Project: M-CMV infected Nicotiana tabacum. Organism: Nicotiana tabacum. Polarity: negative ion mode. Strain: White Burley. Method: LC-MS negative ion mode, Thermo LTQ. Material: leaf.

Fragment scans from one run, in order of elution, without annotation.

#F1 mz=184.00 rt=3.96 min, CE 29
[
(165.83, 100)
(164.94, 79)
(163.91, 14)
(154.90, 18)
(147.07, 17)
(145.97, 28)
(145.29, 17)
(140.87, 18)
(139.92, 14)
(138.90, 47)
(123.87, 14)
(120.91, 15)
(91.65, 20)
(88.88, 60)
]

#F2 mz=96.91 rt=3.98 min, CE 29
[
(96.83, 100)
(52.78, 3)
]

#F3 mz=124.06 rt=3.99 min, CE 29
[
(123.91, 69)
(105.82, 7)
(104.84, 35)
(103.72, 13)
(96.98, 4)
(92.87, 7)
(91.76, 10)
(90.68, 8)
(81.20, 5)
(79.81, 80)
(79.16, 33)
(68.86, 5)
(61.72, 100)
(60.80, 4)
]

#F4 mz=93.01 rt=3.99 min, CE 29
[
(92.81, 100)
(92.01, 4)
]

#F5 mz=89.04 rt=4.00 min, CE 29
[
(88.80, 100)
(77.92, 1)
(75.95, 1)
(75.06, 1)
]

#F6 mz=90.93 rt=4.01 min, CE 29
[
(90.75, 100)
(89.72, 10)
]

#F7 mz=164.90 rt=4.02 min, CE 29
[
(164.93, 43)
(148.95, 69)
(147.95, 18)
(146.87, 100)
(136.95, 69)
(135.94, 34)
(132.93, 22)
(121.96, 11)
(120.78, 42)
(101.87, 12)
(100.78, 18)
(92.83, 15)
(74.76, 18)
(73.65, 24)
]

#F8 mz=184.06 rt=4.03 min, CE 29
[
(166.98, 22)
(165.97, 87)
(165.06, 58)
(155.09, 22)
(146.93, 26)
(145.82, 24)
(140.95, 43)
(140.00, 18)
(139.01, 48)
(123.96, 18)
(120.82, 25)
(115.71, 25)
(91.77, 18)
(88.79, 100)
]

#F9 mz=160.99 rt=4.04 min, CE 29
[
(161.00, 28)
(142.86, 16)
(133.01, 48)
(132.28, 8)
(130.90, 53)
(116.89, 100)
(114.91, 12)
(112.80, 26)
(102.89, 8)
(100.86, 26)
(96.76, 12)
(88.92, 12)
(72.78, 23)
(58.88, 16)
]

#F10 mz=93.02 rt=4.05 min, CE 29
[
(92.81, 100)
(91.85, 3)
]

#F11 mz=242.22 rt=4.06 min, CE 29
[
(226.17, 15)
(225.08, 100)
(182.11, 8)
(181.13, 58)
]

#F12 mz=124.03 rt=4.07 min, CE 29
[
(123.71, 52)
(105.90, 7)
(104.84, 14)
(103.81, 8)
(92.89, 5)
(91.88, 4)
(90.82, 11)
(79.56, 66)
(61.74, 100)
(59.71, 3)
]

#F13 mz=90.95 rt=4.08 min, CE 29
[
(90.84, 100)
(89.78, 9)
]

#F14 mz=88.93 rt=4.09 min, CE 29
[
(88.85, 100)
(74.94, 1)
]

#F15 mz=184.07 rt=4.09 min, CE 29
[
(170.79, 29)
(165.94, 100)
(164.94, 57)
(155.92, 15)
(154.80, 22)
(146.94, 32)
(145.99, 24)
(140.86, 29)
(139.92, 21)
(138.84, 38)
(132.99, 15)
(120.95, 20)
(89.99, 15)
(88.92, 99)
]

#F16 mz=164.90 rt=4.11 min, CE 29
[
(164.97, 35)
(148.98, 65)
(147.89, 12)
(146.92, 100)
(136.91, 65)
(136.07, 20)
(132.91, 28)
(120.64, 41)
(117.98, 9)
(101.91, 12)
(100.89, 20)
(92.92, 12)
(74.91, 19)
(73.78, 21)
]

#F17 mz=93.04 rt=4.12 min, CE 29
[
(92.78, 100)
(71.91, 1)
]

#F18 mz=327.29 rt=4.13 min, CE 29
[
(309.14, 25)
(292.22, 10)
(291.07, 41)
(273.13, 5)
(247.09, 6)
(239.06, 13)
(230.25, 7)
(229.09, 49)
(220.93, 10)
(211.18, 20)
(209.15, 8)
(201.09, 17)
(172.03, 8)
(170.88, 100)
]

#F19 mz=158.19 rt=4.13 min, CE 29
[
(158.05, 100)
(157.06, 6)
]

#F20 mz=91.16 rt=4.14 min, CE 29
[
(90.78, 100)
(89.26, 2)
(76.89, 1)
(59.91, 1)
(58.92, 1)
]

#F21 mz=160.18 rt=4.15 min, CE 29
[
(160.06, 12)
(159.07, 100)
]

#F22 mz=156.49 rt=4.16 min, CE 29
[
(156.06, 100)
(155.21, 16)
]

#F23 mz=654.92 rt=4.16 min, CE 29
[
(327.15, 100)
]

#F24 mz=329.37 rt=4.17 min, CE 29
[
(310.25, 29)
(293.18, 9)
(292.13, 83)
(240.14, 16)
(231.01, 12)
(229.97, 100)
(229.09, 50)
(222.05, 15)
(212.06, 39)
(211.22, 30)
(210.18, 16)
(209.08, 10)
(171.98, 19)
(171.00, 16)
]

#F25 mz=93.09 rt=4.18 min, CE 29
[
(92.74, 100)
]

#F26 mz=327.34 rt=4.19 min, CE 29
[
(309.21, 28)
(292.30, 12)
(291.23, 67)
(273.14, 6)
(247.19, 7)
(238.99, 19)
(230.20, 13)
(229.07, 100)
(220.97, 17)
(212.10, 6)
(211.03, 40)
(209.04, 18)
(193.15, 5)
(171.04, 46)
]

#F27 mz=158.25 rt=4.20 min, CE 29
[
(158.05, 100)
(157.05, 15)
]

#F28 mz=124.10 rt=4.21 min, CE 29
[
(123.85, 75)
(105.92, 3)
(104.82, 41)
(104.01, 11)
(96.75, 5)
(92.96, 5)
(91.82, 9)
(90.90, 11)
(79.75, 75)
(79.13, 18)
(78.52, 9)
(61.82, 100)
(59.78, 3)
(58.63, 3)
]

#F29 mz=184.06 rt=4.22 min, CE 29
[
(165.90, 100)
(164.92, 93)
(155.00, 30)
(146.89, 16)
(145.99, 24)
(144.92, 15)
(141.03, 28)
(139.83, 18)
(138.90, 32)
(120.90, 30)
(119.89, 23)
(114.90, 15)
(91.79, 15)
(88.86, 80)
]

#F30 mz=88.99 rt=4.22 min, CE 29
[
(88.72, 100)
(87.97, 19)
]

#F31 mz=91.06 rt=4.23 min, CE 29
[
(90.69, 100)
(60.08, 1)
]

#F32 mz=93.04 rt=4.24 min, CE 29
[
(92.76, 100)
]

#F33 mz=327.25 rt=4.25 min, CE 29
[
(310.26, 14)
(309.24, 86)
(308.53, 17)
(292.37, 11)
(291.20, 71)
(273.12, 10)
(239.10, 13)
(229.00, 44)
(221.09, 8)
(213.01, 12)
(210.97, 27)
(201.12, 29)
(183.11, 12)
(171.00, 100)
]

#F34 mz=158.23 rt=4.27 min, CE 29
[
(158.08, 100)
(157.09, 17)
]

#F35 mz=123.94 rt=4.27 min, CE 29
[
(123.89, 100)
(104.80, 24)
(103.74, 20)
(90.94, 9)
(79.84, 62)
(79.24, 30)
(61.77, 80)
(60.61, 3)
(59.80, 7)
]

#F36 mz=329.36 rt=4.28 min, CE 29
[
(312.21, 20)
(311.17, 100)
(310.35, 6)
(309.32, 4)
(293.20, 11)
(292.33, 4)
(213.10, 3)
(195.00, 11)
(184.12, 6)
(183.00, 48)
(144.98, 5)
]

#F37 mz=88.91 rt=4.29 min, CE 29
[
(88.83, 100)
(87.72, 12)
]

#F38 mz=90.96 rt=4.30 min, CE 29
[
(90.67, 100)
(70.94, 1)
]

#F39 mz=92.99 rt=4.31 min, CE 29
[
(92.76, 100)
(91.79, 3)
]

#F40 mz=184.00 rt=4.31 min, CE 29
[
(166.02, 100)
(164.92, 81)
(155.07, 31)
(147.92, 20)
(146.88, 22)
(145.77, 38)
(140.09, 23)
(139.02, 41)
(123.92, 20)
(120.87, 33)
(119.81, 25)
(114.75, 20)
(91.83, 23)
(88.81, 95)
]

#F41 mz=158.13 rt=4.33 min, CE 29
[
(158.04, 100)
(156.98, 21)
]

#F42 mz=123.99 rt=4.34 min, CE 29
[
(123.90, 71)
(105.88, 6)
(104.82, 37)
(103.76, 15)
(96.97, 4)
(92.92, 6)
(91.83, 4)
(90.89, 10)
(79.63, 89)
(61.73, 100)
(59.79, 7)
]

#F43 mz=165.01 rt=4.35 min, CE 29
[
(165.03, 36)
(149.85, 14)
(148.90, 66)
(146.81, 83)
(136.94, 100)
(135.93, 20)
(133.88, 14)
(132.90, 38)
(131.89, 11)
(120.81, 48)
(101.86, 20)
(100.81, 21)
(92.81, 18)
(73.76, 20)
]

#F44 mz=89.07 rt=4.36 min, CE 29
[
(88.82, 100)
(87.93, 15)
]

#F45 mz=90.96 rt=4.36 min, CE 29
[
(90.69, 100)
(60.00, 1)
]

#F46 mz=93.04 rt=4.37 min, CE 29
[
(92.82, 100)
(73.87, 1)
]

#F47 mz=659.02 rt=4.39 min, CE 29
[
(329.27, 100)
]

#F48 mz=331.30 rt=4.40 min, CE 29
[
(313.28, 7)
(312.27, 55)
(310.24, 8)
(295.29, 4)
(294.27, 26)
(231.10, 13)
(230.06, 100)
(229.00, 50)
(213.08, 5)
(212.08, 58)
(211.04, 32)
(210.28, 6)
(172.10, 4)
(171.01, 5)
]

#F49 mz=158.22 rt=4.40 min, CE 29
[
(158.06, 100)
(157.03, 22)
]

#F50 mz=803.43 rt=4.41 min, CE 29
[
(772.37, 33)
(771.39, 100)
]

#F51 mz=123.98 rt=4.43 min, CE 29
[
(123.78, 75)
(105.01, 26)
(103.80, 12)
(92.78, 6)
(91.91, 8)
(90.75, 8)
(79.57, 86)
(61.73, 100)
(59.67, 3)
]

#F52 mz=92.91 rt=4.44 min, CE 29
[
(92.82, 100)
]

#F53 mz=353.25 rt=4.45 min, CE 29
[
(335.34, 18)
(310.17, 16)
(309.15, 97)
(291.27, 20)
(273.33, 7)
(252.09, 14)
(251.13, 9)
(233.97, 8)
(195.00, 94)
(194.09, 11)
(193.02, 8)
(150.99, 10)
(136.99, 18)
(125.01, 100)
]

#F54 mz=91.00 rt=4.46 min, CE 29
[
(90.83, 100)
(89.97, 14)
]

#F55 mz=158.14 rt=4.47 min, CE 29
[
(158.05, 100)
(111.92, 1)
]

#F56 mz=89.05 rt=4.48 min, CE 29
[
(88.71, 100)
(87.91, 16)
]

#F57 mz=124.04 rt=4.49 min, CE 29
[
(123.81, 71)
(105.90, 7)
(104.76, 35)
(103.94, 7)
(97.01, 3)
(92.93, 5)
(91.80, 9)
(90.85, 12)
(80.41, 5)
(79.61, 71)
(78.84, 7)
(61.67, 100)
(59.76, 7)
]

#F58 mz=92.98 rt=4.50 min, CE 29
[
(92.79, 100)
(62.08, 1)
(60.91, 1)
(59.95, 1)
]

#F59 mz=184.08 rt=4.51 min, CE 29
[
(165.94, 100)
(164.94, 95)
(154.77, 32)
(153.84, 21)
(147.02, 38)
(146.01, 37)
(140.88, 33)
(138.78, 38)
(132.95, 20)
(123.77, 24)
(120.86, 24)
(114.77, 22)
(90.97, 22)
(88.86, 94)
]

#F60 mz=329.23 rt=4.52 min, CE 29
[
(312.30, 9)
(311.24, 66)
(310.22, 12)
(309.25, 13)
(294.29, 11)
(293.23, 56)
(229.10, 7)
(213.02, 7)
(211.24, 7)
(201.00, 8)
(172.02, 7)
(170.93, 100)
(156.91, 6)
(138.82, 4)
]
